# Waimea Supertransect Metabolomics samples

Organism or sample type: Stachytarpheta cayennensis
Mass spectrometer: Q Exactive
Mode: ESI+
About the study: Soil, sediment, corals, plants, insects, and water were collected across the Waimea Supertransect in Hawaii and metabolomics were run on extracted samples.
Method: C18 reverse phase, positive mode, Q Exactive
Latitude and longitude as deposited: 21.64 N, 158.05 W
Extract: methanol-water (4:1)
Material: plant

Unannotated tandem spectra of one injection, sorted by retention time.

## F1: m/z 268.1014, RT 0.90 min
136.0618;1.000 152.0568;0.030 164.0703;0.022 192.0653;0.022 236.0915;0.108

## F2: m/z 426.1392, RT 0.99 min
87.0446;0.162 90.9483;0.011 158.0604;0.029 174.0548;0.082 188.0705;0.093
192.0660;0.061 205.0731;0.010 206.0812;0.171 215.9714;0.016 223.0832;0.012
224.0912;0.015 233.2776;0.009 241.9503;0.021 260.0900;0.011 278.1023;0.033
292.1185;0.116 293.1262;0.036 305.9663;0.016 310.1289;0.018 340.1030;0.053
376.4484;0.010 426.1392;1.000

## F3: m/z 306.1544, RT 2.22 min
88.0985;0.164 122.8874;0.131 158.9975;0.198 203.1441;0.153 207.0650;0.395
215.0317;0.200 225.0760;0.197 247.0570;0.994 251.2234;0.136 265.0238;0.187
265.0679;1.000

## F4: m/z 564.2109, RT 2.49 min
86.0065;0.074 132.0115;0.433 187.1124;0.040 189.1273;0.108 199.1119;0.083
215.1064;0.021 217.1222;0.260 227.1063;0.020 245.1180;0.021 259.0785;0.044
348.1264;1.000

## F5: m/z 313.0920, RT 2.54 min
161.0112;0.021 175.0365;0.037 207.0626;0.126 235.0575;1.000 248.9007;0.029
263.0525;0.080 281.0630;0.237 295.0786;0.098 313.0894;0.495

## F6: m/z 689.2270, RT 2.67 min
263.0520;0.129 369.9980;0.022 449.1779;1.000 527.1570;0.113

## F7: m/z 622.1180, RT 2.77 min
149.0600;0.053 177.0547;0.201 185.9608;0.071 191.0700;0.185 195.0652;0.166
209.0808;1.000 209.9613;0.055 215.9718;0.060 233.9817;0.058 234.9898;0.051
235.9764;0.103 263.9714;0.139 275.9922;0.382 277.0007;0.316 304.0051;0.053
307.9976;0.442 311.9917;0.053 321.0064;0.050 322.0128;0.075 378.0238;0.095
396.0355;0.089 410.0295;0.409

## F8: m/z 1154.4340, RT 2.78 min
149.0594;0.060 177.0547;0.221 191.0702;0.235 195.0650;0.118 209.0808;1.000

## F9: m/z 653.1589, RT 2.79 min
98.9763;0.171 158.9961;0.456 170.9970;0.163 201.0068;0.230 219.0173;0.700
223.0287;0.173 233.0132;0.208 237.0290;0.179 251.0223;0.225 261.0282;1.000
265.0389;0.332 279.0373;0.494 283.0496;0.262 307.0497;0.247 321.0491;0.495
325.0600;0.172 379.1008;0.145 385.0815;0.172 427.0887;0.216 445.1010;0.383
469.1010;0.398 607.1514;0.466

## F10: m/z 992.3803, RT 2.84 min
149.0598;0.058 177.0546;0.198 191.0702;0.137 195.0653;0.119 209.0808;1.000
227.0908;0.025

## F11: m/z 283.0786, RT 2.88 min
85.0289;0.029 87.0446;0.027 97.0287;0.042 98.0318;0.025 115.0382;0.023
116.0422;0.036 121.0638;0.022 133.0499;0.026 135.0440;0.022 145.9639;0.025
163.0363;0.068 189.0518;0.048 201.9876;0.025 219.0631;0.030 225.2081;0.028
233.0401;0.023 247.0575;0.727 251.0090;0.028 251.0515;0.082 251.0742;0.040
265.0679;0.971 283.0775;1.000

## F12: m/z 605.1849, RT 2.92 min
85.0293;0.048 173.0569;0.051 209.8965;0.046 217.0469;0.146 361.0875;0.201
536.2561;0.055 605.1805;1.000

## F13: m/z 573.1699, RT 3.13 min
85.0292;0.029 165.0909;0.039 166.0951;0.030 173.1332;0.036 175.1125;0.051
185.0421;0.208 189.1285;0.071 199.0376;0.044 201.1281;0.047 203.0526;0.406
211.0961;0.151 212.0993;0.116 217.0482;0.029 219.1389;0.056 231.0634;0.123
231.1393;0.058 249.1509;0.057 265.1437;0.035 365.1054;1.000 393.1179;0.029
455.2259;0.044 573.1667;0.136

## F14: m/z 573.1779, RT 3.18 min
97.0286;0.024 127.1121;0.023 185.0418;0.331 187.1124;0.029 190.0866;0.023
199.0367;0.102 201.1274;0.055 203.0525;0.318 213.0524;0.027 215.1431;0.041
217.0470;0.027 231.0627;0.307 231.1390;0.036 249.1485;0.068 361.0904;0.052
365.1050;1.000 383.0475;0.025 393.1149;0.156 477.7198;0.027 543.1519;0.035

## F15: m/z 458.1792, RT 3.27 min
147.0439;0.038 175.0388;0.092 193.0495;0.097 207.0651;0.133 208.0968;0.026
234.1123;0.186 236.0915;0.250 250.1072;0.052 251.1149;0.474 252.1227;1.000
458.1801;0.186

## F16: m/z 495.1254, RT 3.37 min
167.0443;0.068 193.0237;0.092 211.0344;0.029 225.0497;1.000 237.0129;0.039
243.0607;0.023 247.1324;0.026 255.0238;0.067 269.0395;0.288 361.0890;0.023
409.1832;0.043 433.1850;0.022 451.1935;0.170

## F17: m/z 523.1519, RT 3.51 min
105.0701;0.032 119.0860;0.044 161.1326;0.050 162.1362;0.029 169.0238;0.066
181.0502;0.075 182.0532;0.073 207.1379;0.043 208.1424;0.055 211.0342;0.099
225.0760;0.036 241.0452;0.130 243.0609;0.075 251.0262;0.300 251.0887;0.063
255.0603;0.278 273.0708;1.000 283.0525;0.299 289.0531;0.034 293.0591;0.056
443.1070;0.029 523.1505;0.103

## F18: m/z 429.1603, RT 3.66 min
173.0247;0.158 187.0404;0.171 189.0552;0.219 191.0711;0.223 193.0496;0.183
205.0498;0.639 206.0586;0.156 207.0652;0.225 217.0471;0.213 219.0651;0.487
232.0706;1.000 263.0720;0.153 291.0671;0.209 305.0832;0.167 319.0616;0.254
333.0782;0.189 351.0878;0.159 365.1042;0.148 379.0828;0.172 379.1216;0.170
397.1328;0.144 411.1049;0.180

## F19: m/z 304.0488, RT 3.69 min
83.0500;0.046 137.0600;0.146 137.9134;0.048 138.0638;0.145 177.0235;0.228
187.0072;0.295 190.0868;0.060 195.0342;0.229 199.0374;0.127 205.0171;1.000
219.0337;0.062 223.0289;0.178 231.0625;0.334 237.0444;0.216 249.0076;0.382
255.0553;0.075 263.0234;0.067 267.0181;0.327 272.0903;0.086 276.1248;0.100
281.0334;0.108

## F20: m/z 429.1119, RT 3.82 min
161.0235;0.147 173.0231;0.241 189.0549;0.151 191.0338;0.211 192.0394;0.526
205.0493;0.463 207.0650;0.171 219.0640;0.166 223.0599;0.828 291.0653;0.176
305.0809;0.272 319.0601;0.197 319.0972;0.190 333.0758;0.265 337.1075;0.140
347.0921;0.218 351.1230;0.150 365.1018;0.186 379.1230;0.140 385.1261;0.217
397.0890;0.374 429.1130;1.000

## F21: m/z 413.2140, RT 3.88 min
161.0234;0.199 175.0389;0.052 189.0182;0.256 189.0544;0.317 191.0705;0.114
193.0498;0.074 202.0601;0.158 203.0699;0.051 205.0494;0.118 207.0288;0.286
207.0642;0.058 219.0633;0.075 221.0444;0.221 247.0755;0.051 275.0698;0.082
303.0649;0.090 331.0597;0.076 335.0904;0.094 363.0865;0.123 381.0972;0.064
395.1123;0.088 413.2145;1.000

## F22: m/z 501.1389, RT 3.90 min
185.0213;0.090 213.0160;0.050 214.0235;0.343 217.0477;0.081 217.0836;0.070
229.0476;0.145 246.0501;0.223 261.0733;1.000 263.0530;0.133 275.0530;0.056
289.0676;0.165 389.0991;0.048 401.0623;0.063 407.1109;0.287 419.0734;0.144
421.1276;0.070 433.0903;0.172 451.1000;0.570 455.1319;0.242 465.1161;0.237
483.1279;0.305 501.1402;0.653

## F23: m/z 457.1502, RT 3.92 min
149.0600;0.043 177.0546;0.111 191.0701;0.059 198.0286;0.026 199.0365;0.351
202.0603;0.027 203.0678;0.065 213.0524;0.064 230.0547;0.021 231.0255;0.028
231.0626;1.000 248.0655;0.057 310.1083;0.024 338.1028;0.024 407.1101;0.043
457.1472;0.068

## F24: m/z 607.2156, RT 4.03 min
149.0585;0.031 193.0490;0.031 195.0645;0.129 211.0418;0.032 280.1526;0.030
291.1636;0.031 392.1240;0.051 395.1096;0.041 410.1332;0.135 435.3516;0.028
536.6853;0.036 607.2147;1.000

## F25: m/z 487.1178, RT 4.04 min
85.0286;0.050 95.0854;0.045 119.0853;0.043 133.1007;0.038 159.1157;0.037
175.0382;0.045 193.0483;0.052 203.1784;0.042 217.0099;0.043 219.0262;1.000
221.0414;0.054 229.0464;0.044 230.0553;0.038 231.0261;0.372 233.0416;0.140
235.0572;0.089 249.0367;0.721 263.0522;0.378 280.0555;0.115 281.0630;0.998
455.0878;0.116 487.1172;0.813

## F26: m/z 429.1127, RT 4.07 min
147.0437;0.187 161.0234;0.149 163.0393;0.215 173.0230;0.175 175.0389;0.570
189.0545;0.288 191.0338;0.637 191.0699;0.269 192.0394;0.657 193.0494;0.588
205.0496;0.673 207.0650;1.000 223.0599;0.470 291.0650;0.265 319.0600;0.272
323.0922;0.133 351.0855;0.145 365.1041;0.137 379.0739;0.197 379.1166;0.166
383.1471;0.188 397.0858;0.145

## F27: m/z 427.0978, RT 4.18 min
133.0285;0.171 147.0439;0.132 161.0233;0.790 165.0545;0.163 175.0388;0.271
189.0183;0.125 193.0495;1.000 203.0679;0.135 205.0494;0.379 207.0650;0.441
221.0437;0.267 261.0541;0.092 289.0497;0.122 307.0593;0.100 317.0447;0.183
335.0522;0.115 349.0706;0.137 363.0470;0.087 367.0807;0.264 377.0614;0.161
395.0728;0.226 427.0964;0.653

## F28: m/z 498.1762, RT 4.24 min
147.0436;0.026 174.0553;0.049 175.0396;0.046 187.0992;0.102 191.0572;0.032
192.0654;0.148 193.0497;0.077 199.1333;0.034 206.0813;0.031 207.0651;0.117
215.1433;0.034 233.1536;0.029 259.0835;0.382 260.0912;0.135 274.1091;0.032
276.0860;0.050 277.0943;0.842 278.1020;1.000 291.1097;0.553 292.1178;0.561
466.1489;0.037 498.1758;0.024

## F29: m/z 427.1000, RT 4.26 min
133.0285;0.174 147.0439;0.223 161.0233;0.814 165.0547;0.236 175.0390;0.494
189.0182;0.921 193.0496;1.000 205.0494;0.313 207.0289;0.733 207.0649;0.654
221.0443;0.854 223.0596;0.143 263.0703;0.090 289.0499;0.084 317.0444;0.180
323.0907;0.090 335.0547;0.116 349.0700;0.085 351.0860;0.092 367.0802;0.166
377.0628;0.157 395.0730;0.129

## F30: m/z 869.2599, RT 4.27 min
181.0501;0.056 197.0224;0.066 198.0298;0.177 199.0373;0.122 202.0609;0.082
229.0471;0.464 230.0544;0.071 231.0633;0.125 246.0487;0.056 373.0703;0.055
377.1009;0.120 405.0950;0.445 409.1253;0.482 423.1063;0.102 435.1041;0.209
436.1078;0.191 437.1199;1.000 441.1175;0.091 451.0995;0.211 455.1314;0.891
456.1317;0.049 467.0970;0.089

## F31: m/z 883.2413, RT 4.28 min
177.0551;0.071 191.0704;0.115 198.0286;0.068 199.0374;0.071 202.0606;0.078
207.0652;0.094 229.0469;0.471 231.0625;0.145 365.1345;0.066 373.0687;0.074
377.0990;0.113 405.0926;0.256 409.1258;0.322 410.1263;0.068 437.1206;1.000
438.1244;0.099 439.1287;0.080 451.0998;0.158 453.1164;0.210 455.1322;0.433
467.0951;0.061 469.1084;0.137

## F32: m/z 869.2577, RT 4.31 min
93.8749;0.037 106.9310;0.035 107.9606;0.037 197.0214;0.166 198.0288;0.136
199.0371;0.047 229.0470;0.660 231.0629;0.136 264.8635;0.044 361.1063;0.048
373.0714;0.079 377.1017;0.098 405.0952;0.374 409.1261;0.316 423.1049;0.112
437.1207;1.000 437.1810;0.051 453.1114;0.062 455.1318;0.647 521.5383;0.045
554.2534;0.057

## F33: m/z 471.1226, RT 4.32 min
195.0632;0.042 198.0286;0.033 199.0367;0.073 205.0477;0.052 223.0968;0.030
231.0631;0.119 233.0419;1.000 237.0735;0.063 245.0213;0.033 263.0535;0.036
264.0597;0.087 265.0683;0.538 281.0998;0.045 299.1096;0.045 367.1386;0.032
379.0791;0.025 407.0736;0.066 411.1049;0.128 421.0803;0.028 439.0981;0.090
453.1042;0.026 471.1251;0.475

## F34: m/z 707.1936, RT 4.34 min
83.1098;0.036 198.0289;0.346 201.0525;0.151 202.0602;0.428 229.0470;0.475
230.0550;0.472 231.0267;0.097 244.0338;0.099 245.0420;0.305 248.0656;1.000
260.0654;0.575 261.0731;0.044 310.1217;0.039 327.0471;0.049 437.1185;0.046
469.1082;0.042 472.5291;0.045 481.1097;0.080 657.1559;0.059 661.6409;0.049
689.1840;0.194 707.1899;0.149

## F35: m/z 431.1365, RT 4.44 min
147.0439;0.165 165.0547;0.125 175.0392;0.217 191.0703;0.077 193.0497;0.199
205.0494;0.075 207.0652;1.000 225.0757;0.100 265.0852;0.056 275.0702;0.099
277.0859;0.057 293.0807;0.081 303.0650;0.133 305.0816;0.047 321.0757;0.184
331.0601;0.071 335.0909;0.079 349.0701;0.065 353.1017;0.062 363.0864;0.102
367.0784;0.052 381.0971;0.055

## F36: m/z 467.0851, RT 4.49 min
192.0391;0.023 197.0207;0.026 203.0677;0.041 215.0314;0.020 228.0390;0.061
229.0470;0.194 231.0266;0.078 231.0621;0.056 244.0335;0.017 259.0579;0.034
260.0653;0.020 261.0737;0.020 263.0892;0.038 312.0609;0.017 391.1172;0.021
403.0793;0.033 407.0674;0.019 411.1052;0.037 435.1053;0.225 439.0972;0.062
449.0822;0.018 467.0906;1.000

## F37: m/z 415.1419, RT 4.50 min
131.0492;0.045 147.0441;0.129 159.0439;0.329 165.0545;0.042 175.0389;0.261
177.0550;0.056 189.0546;0.212 190.0624;0.074 191.0702;1.000 193.0495;0.251
207.0652;0.468 249.0538;0.042 277.0494;0.069 277.0855;0.063 305.0441;0.054
305.0806;0.080 309.0762;0.073 333.0760;0.047 337.0700;0.116 365.1025;0.181
397.1281;0.193 415.1373;0.054

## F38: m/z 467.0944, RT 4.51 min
197.0208;0.107 198.0287;0.263 201.0525;0.034 202.0591;0.031 203.0667;0.032
228.0392;0.096 229.0470;0.503 230.0530;0.029 231.0264;0.103 231.0620;0.060
247.0215;0.089 259.0576;0.060 260.0647;0.030 261.0358;0.072 261.0719;0.174
359.0897;0.049 391.1178;0.069 403.0767;0.041 405.0902;0.026 407.1122;0.039
435.1058;0.272 467.0905;1.000

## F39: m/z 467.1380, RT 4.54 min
159.1166;0.033 187.1490;0.060 198.0288;1.000 201.0520;0.106 202.0601;0.096
203.0682;0.061 228.0391;0.097 229.0472;0.286 230.0552;0.150 231.0264;0.062
231.0626;0.114 245.0414;0.035 259.0577;0.123 260.0660;0.078 261.0725;0.110
391.1166;0.108 395.1467;0.035 403.0795;0.087 407.1107;0.178 435.1056;0.606
439.1389;0.159 467.1355;0.224

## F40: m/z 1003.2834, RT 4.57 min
229.0473;0.093 231.0631;0.068 244.0343;0.162 245.0428;0.030 260.0650;0.064
261.0732;0.271 275.0521;0.100 276.0601;0.172 321.1394;0.020 437.1191;0.063
449.0849;0.148 451.1355;0.030 469.1456;0.074 481.1107;0.405 513.1367;1.000
928.5677;0.025

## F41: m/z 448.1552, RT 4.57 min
147.0435;0.140 165.0541;0.039 175.0384;0.377 179.0697;0.023 193.0490;0.321
207.0644;1.000 363.0849;0.023

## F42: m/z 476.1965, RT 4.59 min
147.0439;0.086 165.0546;0.031 175.0389;0.272 193.0496;0.258 207.0652;1.000
221.0442;0.028 285.0393;0.024 349.0703;0.023 363.0860;0.026 367.0810;0.025
377.0654;0.049 381.0968;0.020 399.1072;0.020 409.0913;0.027

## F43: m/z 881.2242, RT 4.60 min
188.0442;0.041 202.0599;0.400 203.0664;0.049 207.0648;0.043 214.0234;0.031
215.0313;0.070 245.0417;0.031 246.0495;0.131 247.0542;0.032 286.0809;0.022
333.1096;0.023 365.1356;0.040 375.0840;0.023 377.0991;0.161 407.1095;0.119
408.1132;0.028 409.1254;0.562 419.0735;0.043 421.0890;0.112 451.0995;0.312
452.1026;0.055 453.1150;1.000

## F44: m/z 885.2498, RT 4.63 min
89.0036;0.043 191.0690;0.048 199.0364;0.296 203.0678;0.038 210.0849;0.035
213.0523;0.060 229.0471;0.139 231.0626;1.000 249.0736;0.533 265.0679;0.056
344.0783;0.044 346.3722;0.041 409.1247;0.120 437.1219;0.080 453.1165;0.136
455.1357;0.079 457.1471;0.265 460.9771;0.041 518.7433;0.049 600.6609;0.057
653.5087;0.044

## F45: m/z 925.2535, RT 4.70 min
229.0470;0.290 231.0627;0.036 244.0338;0.023 257.0422;0.047 261.0732;0.093
272.0651;0.026 275.0523;0.215 391.1146;0.066 481.1104;0.048 495.1256;0.048
513.1366;1.000

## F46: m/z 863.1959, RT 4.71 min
100.1146;0.038 175.0399;0.056 177.0553;0.066 191.0713;0.092 207.0645;0.207
208.0689;0.107 229.0471;0.742 230.0503;0.038 245.0210;1.000 245.0449;0.088
391.1169;0.139 396.1187;0.047 407.0886;0.223 451.0952;0.167

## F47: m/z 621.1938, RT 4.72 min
93.0706;0.049 147.0446;0.102 149.0597;0.389 159.0439;0.184 175.0389;0.317
177.0546;0.924 189.0555;0.074 191.0702;1.000 193.0498;0.267 205.0506;0.073
207.0652;0.793 209.0812;0.220 231.0272;0.066 232.0315;0.051 277.0867;0.052
303.0672;0.066 305.0820;0.050 337.1079;0.060 363.0877;0.111 365.1017;0.063
461.0646;0.050 539.0994;0.049

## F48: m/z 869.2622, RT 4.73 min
171.0415;0.040 199.0365;0.251 203.0677;0.103 213.0523;0.048 229.0469;0.744
231.0626;0.696 247.0574;0.063 249.0731;1.000 391.1146;0.163 435.1051;0.021
457.1465;0.418

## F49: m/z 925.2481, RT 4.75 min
227.9530;0.038 229.0467;0.466 244.0355;0.052 247.0591;0.039 261.0736;0.108
275.0527;0.154 391.1165;0.074 410.0426;0.041 467.0951;0.507 481.1154;0.091
513.1373;1.000 517.6721;0.045

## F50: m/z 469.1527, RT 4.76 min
197.0209;0.257 198.0287;0.147 199.0365;0.129 202.0601;0.023 213.0519;0.034
217.0827;0.022 229.0470;1.000 231.0626;0.351 245.0782;0.093 247.0564;0.021
262.0810;0.097 345.0726;0.024 373.0679;0.154 377.0989;0.059 391.1144;0.054
395.1463;0.022 405.0940;0.187 409.1266;0.029 419.1101;0.042 423.1418;0.031
437.1205;0.254 451.1365;0.098

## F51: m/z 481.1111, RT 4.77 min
116.1498;0.055 137.0598;0.089 141.9202;0.062 167.0850;0.060 215.0313;0.086
243.0276;0.127 244.0338;0.376 245.0419;0.094 245.0794;0.078 274.0453;0.132
275.0522;0.087 365.1356;0.468 377.0974;0.341 393.1304;0.584 405.0969;0.167
409.1261;0.195 420.0800;0.127 421.0889;0.142 437.1212;0.253 449.0849;0.539
481.1081;1.000

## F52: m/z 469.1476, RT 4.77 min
197.0208;0.234 198.0287;0.135 199.0364;0.108 229.0470;1.000 231.0626;0.233
262.0809;0.041 345.0733;0.021 373.0680;0.159 377.0988;0.057 391.1147;0.060
395.1465;0.027 405.0941;0.181 419.1096;0.040 423.1412;0.030 437.1204;0.263
451.1360;0.089 469.1532;0.048

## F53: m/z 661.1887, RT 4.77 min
149.0605;0.050 177.0553;0.053 202.0601;0.286 203.0692;0.061 214.0242;0.049
215.0314;0.143 229.0474;0.229 230.0550;0.195 231.0617;0.146 245.0422;0.062
247.0578;0.163 248.0654;0.169 345.0747;0.053 377.1000;0.121 409.1252;0.304
421.0878;0.213 435.1047;0.125 453.1152;1.000 611.1536;0.106 615.1841;0.078
643.1781;0.103 661.1904;0.261

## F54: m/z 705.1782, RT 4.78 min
202.0598;0.127 216.0405;0.094 229.0481;0.124 231.0264;0.264 244.0342;0.791
245.0419;0.139 246.0500;0.316 259.0581;0.080 261.0382;0.056 262.0445;0.605
391.1167;0.072 423.1469;0.052 433.0913;0.098 435.1063;0.142 437.1248;0.052
451.1008;0.066 467.0876;0.264 468.1026;0.115 629.1630;0.068 661.1874;0.070
673.1557;0.244 705.1790;1.000

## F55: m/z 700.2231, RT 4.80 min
133.0284;0.052 147.0444;0.091 161.0234;0.346 165.0549;0.117 175.0388;0.383
177.0551;0.049 189.0179;0.116 193.0494;1.000 205.0497;0.243 207.0651;0.986
221.0444;0.491 223.0604;0.113 235.0606;0.066 289.0504;0.048 321.0762;0.065
349.0715;0.073 363.0875;0.082 367.0815;0.179 377.0654;0.119 395.0755;0.260
409.0911;0.207 427.1028;0.278

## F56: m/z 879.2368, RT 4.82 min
81.0772;0.024 207.0649;0.036 229.0469;1.000 261.0725;0.403 391.1153;0.280
435.1044;0.121 467.0921;0.105 467.1400;0.055

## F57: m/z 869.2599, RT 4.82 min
199.0365;0.282 203.0678;0.051 213.0522;0.049 229.0470;0.235 231.0627;1.000
249.0732;0.509 391.1149;0.103 435.1048;0.036

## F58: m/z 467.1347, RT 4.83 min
191.0707;0.049 198.0289;0.085 199.0364;0.109 213.0523;0.048 228.0401;0.052
229.0469;1.000 231.0263;0.053 231.0626;0.217 245.0419;0.058 245.0788;0.079
259.0578;0.167 261.0732;0.697 379.1505;0.048 391.1155;0.137 403.0769;0.078
405.1292;0.089 417.0938;0.050 421.1271;0.047 423.1424;0.090 435.1057;0.429
449.1205;0.101 467.1324;0.480

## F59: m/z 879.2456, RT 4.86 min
191.9429;0.021 198.0294;0.052 207.0657;0.031 228.0379;0.023 229.0470;1.000
247.0568;0.034 363.0832;0.029 379.1511;0.159 391.0652;0.035 391.1146;0.485
403.0814;0.027 423.1409;0.240 435.1048;0.775 467.1308;0.472 561.6371;0.021

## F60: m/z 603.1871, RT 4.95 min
119.0858;0.035 131.0493;0.039 147.0441;0.028 159.0441;0.394 175.0389;0.094
189.0544;0.126 190.0627;0.027 191.0702;1.000 192.0774;0.049 193.0497;0.066
205.0490;0.028 207.0654;0.154 277.0859;0.041 289.0862;0.041 305.0798;0.079
319.0967;0.038 333.0753;0.040 337.1056;0.073 347.0919;0.053 365.1018;0.112
397.1281;0.027 603.1864;0.243
